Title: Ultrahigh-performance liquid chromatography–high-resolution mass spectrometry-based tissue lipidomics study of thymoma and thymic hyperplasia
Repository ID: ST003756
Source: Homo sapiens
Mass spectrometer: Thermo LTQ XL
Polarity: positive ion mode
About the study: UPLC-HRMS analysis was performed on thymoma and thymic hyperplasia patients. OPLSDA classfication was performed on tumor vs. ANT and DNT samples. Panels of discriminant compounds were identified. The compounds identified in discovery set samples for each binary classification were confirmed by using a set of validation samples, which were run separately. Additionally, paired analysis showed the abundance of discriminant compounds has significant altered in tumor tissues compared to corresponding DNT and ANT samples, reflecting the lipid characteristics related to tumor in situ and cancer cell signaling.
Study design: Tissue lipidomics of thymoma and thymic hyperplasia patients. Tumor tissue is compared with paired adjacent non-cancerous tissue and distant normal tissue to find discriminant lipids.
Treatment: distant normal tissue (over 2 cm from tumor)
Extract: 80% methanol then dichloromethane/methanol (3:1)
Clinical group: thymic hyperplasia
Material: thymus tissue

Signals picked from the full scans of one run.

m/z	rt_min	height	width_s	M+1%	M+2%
600.517	6.29	4.3e3	11	-	-
518.454	6.29	3.2e3	28	-	-
111.091	6.33	6.2e4	8	-	-
714.503	6.33	3.0e3	11	44	-
660.637	6.35	1.4e4	73	44	-
760.198	6.35	6.7e3	7	38	32
159.149	6.35	5.5e3	33	-	-
809.570	6.35	4.2e3	10	-	-
538.174	6.35	3.4e3	9	-	-
246.242	6.35	3.0e3	33	-	-
614.595	6.36	3.2e3	74	-	-
576.548	6.38	2.4e4	9	37	-
1024.674	6.38	9.7e3	10	70	27
582.507	6.40	2.4e4	9	30	6
832.582	6.40	1.5e4	13	46	12
554.476	6.42	8.6e3	9	41	-
145.169	6.44	6.5e4	7	-	-
132.101	6.44	6.1e4	7	-	-
115.122	6.46	5.9e4	36	-	-
111.091	6.48	5.8e4	43	-	-
658.621	6.48	4.6e3	56	-	-
555.543	6.52	8.2e3	11	36	-
552.496	6.54	3.4e3	12	-	-
510.486	6.56	3.3e4	9	24	-
703.534	6.57	1.1e4	4	-	-
602.563	6.57	4.1e3	11	-	-
703.470	6.57	3.8e3	14	-	-
827.659	6.57	3.8e3	14	-	-
523.598	6.59	5.1e3	38	-	-
715.550	6.61	8.3e3	10	101	-
196.864	6.61	7.2e3	5	-	-
706.596	6.61	4.7e3	8	-	-
773.536	6.63	5.2e4	11	33	8
725.553	6.63	2.5e4	12	41	9
175.896	6.63	7.0e3	14	-	-
707.555	6.63	5.5e3	9	-	-
841.521	6.63	5.4e3	13	55	-
685.564	6.63	4.4e3	12	-	-
198.744	6.63	3.9e3	15	-	-
1067.338	6.63	3.8e3	4	-	-
907.514	6.65	9.0e3	12	45	-
704.507	6.65	3.4e3	18	-	-
176.146	6.65	3.4e3	14	-	-
703.642	6.66	7.6e3	15	-	-
703.621	6.66	7.0e3	13	-	-
703.676	6.66	5.4e3	12	46	-
703.690	6.66	5.2e3	12	-	-
612.590	6.66	4.1e3	14	-	-
703.451	6.66	4.1e3	11	-	-
703.398	6.66	3.8e3	5	-	-
703.595	6.68	3.0e4	14	41	9
703.525	6.70	1.3e4	12	-	-
703.502	6.70	6.2e3	16	-	-
703.493	6.70	4.8e3	6	-	-
707.583	6.70	3.8e3	12	-	-
862.622	6.72	2.3e4	10	42	18
704.651	6.72	3.3e3	13	-	-
518.490	6.74	3.7e3	9	-	-
581.560	6.75	3.3e4	10	30	-
682.575	6.75	6.0e3	16	46	-
700.233	6.75	3.5e3	11	64	-
198.749	6.75	3.0e3	23	-	-
716.565	6.77	4.8e3	10	53	-
786.524	6.77	4.3e3	35	-	-
782.527	6.79	1.1e4	14	52	-
782.626	6.81	8.7e3	11	51	-
782.516	6.81	7.6e3	13	76	-
196.866	6.81	7.1e3	4	-	-
782.466	6.81	4.6e3	11	-	-
794.977	6.81	2.9e3	32	-	-
728.262	6.81	2.9e3	9	-	-
145.169	6.82	5.6e4	5	-	-
790.534	6.84	1.5e4	13	55	14
804.547	6.84	8.7e3	11	40	-
783.601	6.84	8.6e3	11	-	-
898.534	6.84	6.5e3	12	53	-
195.644	6.84	4.9e3	13	-	-
794.969	6.86	2.9e3	19	-	-
782.545	6.88	1.7e4	13	-	-
786.577	6.88	4.9e3	12	-	-
732.527	6.88	3.5e3	14	-	-
196.863	6.90	6.8e3	10	-	-
735.559	6.91	5.3e3	17	-	-
580.491	6.91	3.1e3	28	-	-
608.522	6.93	4.4e3	12	-	-
102.091	6.95	3.1e4	70	-	-
928.587	6.95	4.4e3	10	50	-
924.266	6.95	4.4e3	8	60	85
661.525	6.95	4.0e3	12	-	-
684.553	6.97	5.0e3	11	46	-
522.522	6.97	4.0e3	14	-	-
952.298	6.97	3.4e3	10	91	56
116.081	6.99	3.2e3	10	-	-
656.522	7.00	3.9e3	8	-	-
457.434	7.00	3.1e3	8	-	-
123.055	7.02	3.9e4	377	-	-
522.595	7.02	8.0e3	76	-	-
156.149	7.02	3.5e3	28	-	-
634.538	7.08	6.2e3	9	37	-
606.506	7.11	4.0e3	12	58	-
758.677	7.13	1.2e4	14	-	-
758.505	7.15	3.0e4	11	-	-
758.627	7.15	2.8e4	11	46	17
758.646	7.15	2.1e4	15	-	-
758.455	7.15	1.0e4	12	71	-
758.364	7.15	7.0e3	13	167	-
759.697	7.15	5.6e3	15	-	-
759.713	7.15	5.5e3	11	52	-
759.744	7.15	3.3e3	12	-	-
124.039	7.15	2.9e3	10	-	-
780.548	7.16	3.8e4	15	40	-
834.597	7.16	3.5e4	12	52	16
196.859	7.16	1.1e4	6	-	-
846.539	7.16	9.3e3	12	35	-
758.344	7.16	7.5e3	12	151	-
769.556	7.16	6.1e3	10	51	-
759.787	7.16	5.4e3	8	-	-
758.267	7.16	5.0e3	15	139	-
796.521	7.16	4.8e3	13	54	-
937.602	7.16	4.2e3	12	42	-
758.907	7.16	3.5e3	11	-	-
757.571	7.16	3.1e3	6	-	-
874.534	7.18	2.3e4	14	53	19
564.533	7.18	2.0e4	12	35	-
189.644	7.18	1.4e4	15	-	-
914.528	7.18	6.0e3	12	66	-
758.876	7.18	5.3e3	14	65	-
758.194	7.18	5.0e3	10	-	-
758.312	7.18	3.8e3	5	115	-
888.591	7.18	3.7e3	13	-	-
758.235	7.18	3.6e3	14	65	-
758.096	7.18	3.6e3	9	-	-
758.243	7.18	3.3e3	9	-	-
758.954	7.18	3.2e3	10	107	-
758.216	7.18	3.1e3	20	-	-
759.173	7.18	3.1e3	10	-	-
759.639	7.20	1.7e4	9	21	-
759.510	7.20	1.6e4	11	34	-
758.369	7.20	8.2e3	9	154	-
759.654	7.20	7.9e3	15	-	-
942.522	7.20	7.6e3	13	54	-
198.743	7.20	7.2e3	22	-	-
189.770	7.20	5.6e3	12	-	-
759.428	7.20	5.3e3	12	-	-
758.865	7.20	5.3e3	13	73	-
761.002	7.20	5.1e3	12	63	-
758.326	7.20	4.7e3	14	102	-
758.976	7.20	4.6e3	13	-	-
1008.513	7.20	4.6e3	14	61	-
965.626	7.20	3.9e3	15	-	-
759.705	7.20	3.7e3	12	63	-
758.922	7.20	3.6e3	7	83	-
759.180	7.20	3.5e3	7	-	-
758.990	7.20	3.4e3	9	84	-
758.178	7.20	3.1e3	9	-	-
759.518	7.21	1.4e4	11	38	-
189.895	7.21	6.9e3	13	-	-
717.589	7.21	6.6e3	13	-	-
198.741	7.21	6.3e3	14	-	-
793.548	7.21	6.0e3	10	68	-
758.808	7.21	5.5e3	9	52	-
758.851	7.21	5.3e3	7	70	-
758.278	7.21	5.2e3	13	131	-
794.963	7.21	4.6e3	28	-	-
758.963	7.21	4.2e3	8	-	-
758.260	7.21	4.2e3	10	71	-
1172.827	7.21	4.1e3	9	-	-
618.001	7.21	3.4e3	16	-	-
759.158	7.21	3.0e3	8	-	-
758.439	7.23	1.2e4	11	44	-
758.662	7.23	1.1e4	12	69	31
758.423	7.23	9.4e3	13	73	-
759.688	7.23	5.3e3	9	49	-
429.170	7.23	5.1e3	17	-	-
758.886	7.23	4.3e3	12	-	-
682.556	7.23	3.5e3	7	-	-
820.581	7.23	3.3e3	8	-	-
759.770	7.23	3.3e3	8	-	-
762.577	7.25	1.3e4	13	-	-
196.864	7.25	1.1e4	16	-	-
784.549	7.25	7.1e3	17	41	-
770.058	7.25	6.0e3	10	-	-
758.251	7.25	4.5e3	10	-	-
745.630	7.26	1.4e4	9	45	-
759.439	7.26	5.0e3	10	-	-
758.945	7.26	3.9e3	4	134	-
758.899	7.26	3.4e3	12	-	-
758.708	7.28	8.3e3	4	-	-
273.493	7.28	7.0e3	13	-	-
690.504	7.28	6.4e3	12	44	-
758.729	7.28	5.6e3	5	-	-
759.678	7.28	5.2e3	14	-	-
630.507	7.28	3.8e3	15	-	-
806.563	7.31	8.5e3	10	-	-
522.595	7.31	8.2e3	15	-	-
784.636	7.31	4.7e3	9	-	-
784.529	7.31	3.1e3	12	-	-
244.190	7.31	2.9e3	28	-	-
759.543	7.33	7.7e3	8	-	-
658.538	7.33	5.1e3	12	46	-
